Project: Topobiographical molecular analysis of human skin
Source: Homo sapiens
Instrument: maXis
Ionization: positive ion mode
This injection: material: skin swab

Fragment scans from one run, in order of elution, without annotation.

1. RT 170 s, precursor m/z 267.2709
{95.086 [28%]; 115.073 [28%]; 117.071 [26%]; 123.115 [67%]; 125.126 [26%]; 137.132 [24%]; 139.074 [24%]; 159.085 [26%]; 167.017 [28%]; 190.062 [55%]; 203.066 [37%]; 214.129 [28%]; 215.102 [48%]; 221.115 [31%]; 222.044 [31%]; 231.137 [38%]; 232.137 [26%]; 247.228 [26%]; 249.111 [100%]; 250.108 [27%]; 265.105 [38%]; 265.146 [60%]}

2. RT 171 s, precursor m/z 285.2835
{103.073 [54%]; 109.101 [48%]; 111.115 [51%]; 115.075 [55%]; 117.090 [54%]; 125.095 [48%]; 131.104 [84%]; 135.114 [100%]; 143.105 [45%]; 145.124 [44%]; 149.131 [54%]; 159.136 [51%]; 163.147 [46%]; 173.150 [68%]; 177.161 [46%]; 187.168 [44%]; 191.179 [52%]; 201.187 [61%]; 215.199 [60%]; 229.211 [60%]; 247.241 [71%]; 265.249 [42%]}

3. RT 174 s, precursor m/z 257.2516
{93.069 [62%]; 103.074 [100%]; 107.045 [34%]; 117.089 [62%]; 121.099 [53%]; 123.116 [41%]; 125.095 [35%]; 131.100 [32%]; 139.149 [35%]; 143.107 [35%]; 145.122 [56%]; 157.120 [54%]; 159.034 [34%]; 159.136 [66%]; 160.061 [34%]; 163.150 [34%]; 173.153 [53%]; 178.047 [40%]; 181.165 [37%]; 201.183 [66%]; 202.190 [46%]; 237.095 [65%]}

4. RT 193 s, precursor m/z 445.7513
{165.119 [7%]; 167.064 [11%]; 169.090 [7%]; 233.077 [100%]; 233.121 [10%]; 234.081 [36%]; 234.121 [6%]; 243.108 [6%]; 262.096 [6%]; 285.161 [8%]; 305.150 [9%]; 309.213 [7%]; 327.203 [8%]; 414.224 [8%]; 426.750 [9%]; 428.252 [6%]; 434.758 [9%]; 435.263 [11%]; 437.236 [51%]; 437.738 [11%]; 439.758 [8%]; 445.746 [21%]}

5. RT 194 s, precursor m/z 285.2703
{103.075 [53%]; 109.103 [43%]; 115.076 [40%]; 117.091 [57%]; 125.094 [84%]; 129.091 [48%]; 135.116 [48%]; 139.112 [51%]; 145.126 [51%]; 149.133 [45%]; 160.142 [35%]; 163.149 [47%]; 167.142 [52%]; 173.152 [100%]; 181.158 [45%]; 187.166 [51%]; 201.188 [60%]; 209.189 [73%]; 229.218 [52%]; 243.229 [35%]; 247.239 [43%]; 283.153 [39%]}

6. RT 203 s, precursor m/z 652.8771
{137.059 [15%]; 199.150 [14%]; 203.111 [13%]; 217.106 [21%]; 268.156 [13%]; 273.068 [16%]; 323.136 [16%]; 333.088 [16%]; 337.098 [27%]; 337.186 [13%]; 338.104 [18%]; 347.071 [18%]; 526.981 [15%]; 588.833 [14%]; 598.259 [16%]; 613.818 [13%]; 636.314 [14%]; 641.885 [15%]; 644.360 [22%]; 650.387 [46%]; 650.902 [18%]; 652.871 [100%]}

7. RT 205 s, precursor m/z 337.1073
{109.023 [14%]; 113.060 [12%]; 181.095 [12%]; 189.117 [12%]; 189.164 [14%]; 191.071 [12%]; 296.167 [12%]; 315.174 [11%]; 321.175 [11%]; 332.214 [11%]; 335.178 [100%]}

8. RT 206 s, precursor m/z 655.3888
{148.053 [8%]; 155.065 [9%]; 205.047 [9%]; 255.018 [9%]; 265.086 [9%]; 288.032 [9%]; 309.182 [10%]; 329.047 [8%]; 337.108 [16%]; 338.102 [14%]; 353.198 [9%]; 391.916 [10%]; 492.287 [12%]; 514.297 [9%]; 580.865 [9%]; 630.210 [9%]; 642.896 [9%]; 644.367 [9%]; 652.876 [17%]; 653.365 [12%]; 653.873 [11%]; 655.380 [100%]}

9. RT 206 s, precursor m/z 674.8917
{111.046 [17%]; 123.044 [12%]; 133.087 [21%]; 141.069 [12%]; 151.043 [20%]; 157.125 [13%]; 181.046 [24%]; 280.863 [14%]; 313.093 [22%]; 320.221 [14%]; 337.104 [19%]; 343.152 [17%]; 361.235 [12%]; 405.169 [14%]; 554.302 [14%]; 609.220 [13%]; 663.887 [28%]; 664.401 [28%]; 666.884 [21%]; 672.402 [46%]; 672.911 [52%]; 674.884 [100%]}

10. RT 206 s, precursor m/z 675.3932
{133.087 [27%]; 151.039 [22%]; 239.153 [17%]; 301.098 [22%]; 313.085 [30%]; 337.097 [19%]; 341.023 [17%]; 343.100 [31%]; 345.169 [26%]; 349.180 [23%]; 365.129 [28%]; 393.203 [26%]; 481.261 [19%]; 572.753 [19%]; 626.288 [18%]; 664.893 [24%]; 666.380 [26%]; 666.869 [19%]; 672.408 [66%]; 672.905 [37%]; 673.421 [22%]; 675.384 [100%]}

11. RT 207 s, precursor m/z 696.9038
{111.048 [17%]; 133.084 [23%]; 137.060 [15%]; 177.108 [16%]; 235.173 [17%]; 245.143 [17%]; 271.097 [19%]; 317.866 [21%]; 328.124 [17%]; 338.114 [17%]; 339.113 [20%]; 463.261 [16%]; 481.262 [17%]; 566.840 [20%]; 634.369 [17%]; 685.906 [26%]; 686.409 [17%]; 688.383 [41%]; 688.896 [31%]; 694.426 [57%]; 694.930 [30%]; 696.899 [100%]}

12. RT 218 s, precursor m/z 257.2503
{91.055 [7%]; 103.076 [12%]; 109.096 [7%]; 112.071 [8%]; 117.093 [13%]; 139.107 [9%]; 143.105 [7%]; 153.162 [7%]; 164.078 [8%]; 167.143 [9%]; 173.155 [9%]; 177.160 [10%]; 187.169 [11%]; 191.165 [7%]; 192.161 [7%]; 205.184 [9%]; 213.117 [10%]; 219.135 [7%]; 219.191 [12%]; 226.950 [8%]; 242.145 [8%]; 257.247 [100%]}

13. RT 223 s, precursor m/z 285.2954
{103.075 [50%]; 107.083 [70%]; 115.074 [61%]; 125.095 [86%]; 125.132 [50%]; 129.096 [55%]; 131.105 [52%]; 135.119 [55%]; 139.109 [100%]; 145.122 [50%]; 153.130 [55%]; 165.155 [52%]; 174.154 [91%]; 201.188 [68%]; 202.180 [50%]; 223.207 [55%]; 228.156 [57%]; 229.103 [55%]; 231.145 [55%]; 247.233 [73%]; 249.169 [52%]; 265.249 [84%]}

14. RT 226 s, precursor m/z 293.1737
{99.078 [7%]; 115.075 [6%]; 123.076 [6%]; 145.064 [7%]; 145.100 [6%]; 165.119 [6%]; 166.127 [7%]; 181.129 [6%]; 193.152 [6%]; 202.107 [7%]; 203.101 [6%]; 209.114 [10%]; 221.109 [6%]; 237.090 [7%]; 257.194 [8%]; 258.189 [7%]; 260.206 [6%]; 275.128 [6%]; 277.154 [6%]; 278.151 [6%]; 281.077 [6%]; 293.171 [100%]}

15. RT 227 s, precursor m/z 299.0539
{109.076 [5%]; 123.117 [5%]; 141.070 [4%]; 158.976 [8%]; 159.973 [4%]; 160.972 [16%]; 178.034 [4%]; 200.985 [9%]; 202.984 [6%]; 213.003 [6%]; 237.090 [4%]; 239.235 [5%]; 255.007 [10%]; 256.010 [4%]; 257.003 [9%]; 257.247 [33%]; 258.253 [9%]; 275.259 [9%]; 276.258 [5%]; 297.054 [100%]; 297.144 [6%]; 299.051 [75%]}

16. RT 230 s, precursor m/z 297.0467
{95.086 [6%]; 109.100 [7%]; 123.115 [6%]; 137.128 [6%]; 158.974 [16%]; 160.973 [11%]; 172.990 [10%]; 176.039 [8%]; 188.964 [6%]; 211.009 [8%]; 217.159 [6%]; 219.138 [6%]; 230.022 [6%]; 239.232 [36%]; 255.008 [13%]; 256.013 [9%]; 257.004 [11%]; 257.246 [100%]; 258.008 [9%]; 258.250 [11%]; 258.999 [6%]; 275.255 [17%]}

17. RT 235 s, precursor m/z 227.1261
{103.078 [10%]; 110.105 [5%]; 112.967 [5%]; 125.094 [9%]; 127.075 [5%]; 141.069 [5%]; 145.928 [5%]; 147.119 [5%]; 149.061 [5%]; 149.971 [6%]; 159.047 [5%]; 161.140 [6%]; 163.939 [6%]; 172.084 [5%]; 181.097 [6%]; 181.121 [6%]; 181.952 [6%]; 191.143 [6%]; 191.182 [6%]; 209.153 [5%]; 211.082 [6%]; 227.124 [100%]}

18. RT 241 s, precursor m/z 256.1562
{103.075 [2%]; 105.033 [18%]; 107.084 [3%]; 109.102 [3%]; 117.088 [3%]; 121.102 [2%]; 125.093 [3%]; 153.129 [3%]; 159.138 [4%]; 163.075 [100%]; 163.148 [4%]; 164.078 [12%]; 165.121 [2%]; 173.157 [3%]; 177.090 [2%]; 201.188 [3%]; 205.082 [2%]; 215.195 [2%]; 233.214 [2%]; 237.225 [3%]; 239.124 [3%]; 240.129 [2%]}

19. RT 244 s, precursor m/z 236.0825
{100.985 [3%]; 105.032 [23%]; 105.070 [2%]; 109.103 [2%]; 111.082 [1%]; 117.091 [6%]; 120.995 [2%]; 121.037 [2%]; 123.042 [4%]; 125.015 [2%]; 125.126 [2%]; 131.082 [2%]; 137.020 [1%]; 145.021 [2%]; 155.070 [2%]; 163.074 [100%]; 165.162 [2%]; 173.081 [2%]; 176.102 [2%]; 206.103 [2%]; 225.034 [2%]; 236.079 [13%]}

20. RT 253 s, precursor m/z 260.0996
{103.076 [93%]; 109.100 [90%]; 135.114 [63%]; 149.093 [93%]; 151.974 [67%]; 153.135 [87%]; 159.137 [67%]; 175.056 [73%]; 184.171 [70%]; 185.154 [70%]; 203.091 [63%]; 207.868 [73%]; 240.215 [73%]; 243.086 [100%]; 243.170 [63%]; 258.243 [57%]}

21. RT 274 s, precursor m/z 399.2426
{145.100 [42%]; 155.105 [71%]; 199.026 [58%]; 211.044 [46%]; 211.132 [88%]; 218.021 [44%]; 225.091 [42%]; 243.102 [42%]; 246.109 [46%]; 256.073 [65%]; 260.203 [50%]; 262.054 [42%]; 267.050 [44%]; 271.089 [50%]; 281.039 [63%]; 284.034 [46%]; 296.070 [92%]; 325.031 [46%]; 357.062 [100%]; 370.086 [44%]; 371.077 [44%]; 399.237 [96%]}

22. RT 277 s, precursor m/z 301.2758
{109.102 [4%]; 117.091 [4%]; 125.093 [5%]; 132.031 [4%]; 137.061 [5%]; 171.104 [4%]; 177.159 [4%]; 197.087 [5%]; 220.934 [4%]; 236.089 [5%]; 240.231 [100%]; 241.234 [19%]; 257.248 [4%]; 258.256 [13%]; 264.253 [5%]; 266.249 [6%]; 267.243 [4%]; 273.160 [5%]; 281.273 [4%]; 284.257 [9%]; 294.087 [4%]; 299.030 [4%]}

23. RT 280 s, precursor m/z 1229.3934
{134.108 [7%]; 145.100 [9%]; 177.056 [7%]; 177.090 [9%]; 179.075 [8%]; 193.124 [7%]; 205.105 [7%]; 217.124 [8%]; 221.114 [7%]; 333.196 [7%]; 335.145 [8%]; 395.072 [18%]; 410.095 [26%]; 425.118 [100%]; 426.125 [36%]; 443.112 [7%]; 513.268 [11%]; 523.286 [7%]; 827.248 [38%]; 828.257 [22%]; 829.248 [16%]; 1022.425 [7%]}

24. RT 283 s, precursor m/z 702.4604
{111.065 [4%]; 111.079 [4%]; 183.075 [4%]; 184.074 [4%]; 190.122 [4%]; 250.253 [10%]; 262.251 [4%]; 278.245 [14%]; 280.261 [33%]; 281.265 [10%]; 282.270 [8%]; 293.831 [5%]; 298.271 [10%]; 316.283 [100%]; 317.190 [4%]; 317.286 [24%]; 318.290 [6%]; 437.272 [4%]; 453.268 [5%]; 465.283 [4%]; 568.630 [4%]; 702.465 [11%]}

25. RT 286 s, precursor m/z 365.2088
{105.067 [31%]; 106.977 [31%]; 130.055 [35%]; 136.080 [37%]; 141.088 [31%]; 142.089 [42%]; 161.011 [31%]; 165.080 [35%]; 166.071 [31%]; 182.107 [32%]; 228.105 [32%]; 276.198 [35%]; 315.100 [34%]; 319.243 [31%]; 329.252 [42%]; 340.146 [32%]; 342.132 [34%]; 345.241 [32%]; 347.196 [63%]; 363.215 [56%]; 363.254 [47%]; 365.205 [100%]}

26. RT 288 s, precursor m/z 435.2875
{215.066 [7%]; 229.053 [5%]; 285.038 [5%]; 289.068 [4%]; 298.051 [4%]; 299.049 [8%]; 301.036 [6%]; 301.066 [4%]; 327.051 [9%]; 331.039 [4%]; 341.061 [5%]; 345.061 [10%]; 346.060 [5%]; 357.059 [9%]; 373.047 [5%]; 387.071 [6%]; 403.099 [9%]; 404.102 [5%]; 418.115 [6%]; 433.148 [100%]; 433.261 [4%]; 435.283 [16%]}

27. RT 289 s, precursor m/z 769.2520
{93.067 [9%]; 117.073 [8%]; 204.098 [8%]; 229.801 [8%]; 273.140 [7%]; 333.162 [13%]; 335.218 [100%]; 335.283 [7%]; 336.220 [31%]; 337.102 [56%]; 337.225 [13%]; 339.114 [8%]; 343.878 [7%]; 362.201 [8%]; 391.893 [7%]; 425.085 [22%]; 426.085 [9%]; 455.129 [38%]; 456.135 [14%]; 505.060 [8%]; 518.209 [8%]; 579.979 [7%]}

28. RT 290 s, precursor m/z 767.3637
{111.044 [4%]; 177.104 [4%]; 211.128 [5%]; 291.167 [5%]; 309.279 [4%]; 330.209 [4%]; 333.161 [6%]; 333.202 [4%]; 335.217 [100%]; 336.220 [29%]; 337.102 [44%]; 337.228 [7%]; 338.108 [9%]; 341.713 [4%]; 349.720 [4%]; 425.076 [9%]; 433.150 [5%]; 434.192 [5%]; 455.127 [38%]; 456.131 [13%]; 481.312 [4%]; 706.279 [4%]}

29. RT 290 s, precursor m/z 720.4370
{122.062 [6%]; 131.082 [7%]; 288.288 [100%]; 289.291 [26%]; 290.296 [10%]; 344.069 [6%]; 350.204 [6%]; 357.057 [6%]; 357.106 [7%]; 385.089 [10%]; 388.080 [13%]; 403.099 [65%]; 404.104 [23%]; 417.111 [8%]; 433.146 [97%]; 434.149 [26%]; 435.156 [10%]; 440.500 [6%]; 455.127 [10%]; 505.301 [7%]; 520.166 [6%]; 559.305 [7%]}

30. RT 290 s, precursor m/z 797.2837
{91.053 [8%]; 129.069 [8%]; 131.083 [9%]; 132.056 [9%]; 265.162 [8%]; 288.287 [18%]; 289.288 [9%]; 360.216 [8%]; 364.177 [9%]; 365.137 [100%]; 366.140 [27%]; 383.275 [10%]; 425.082 [11%]; 426.089 [12%]; 433.252 [10%]; 441.188 [14%]; 455.132 [35%]; 456.134 [13%]; 472.053 [10%]; 477.672 [12%]; 616.282 [9%]; 757.394 [9%]}
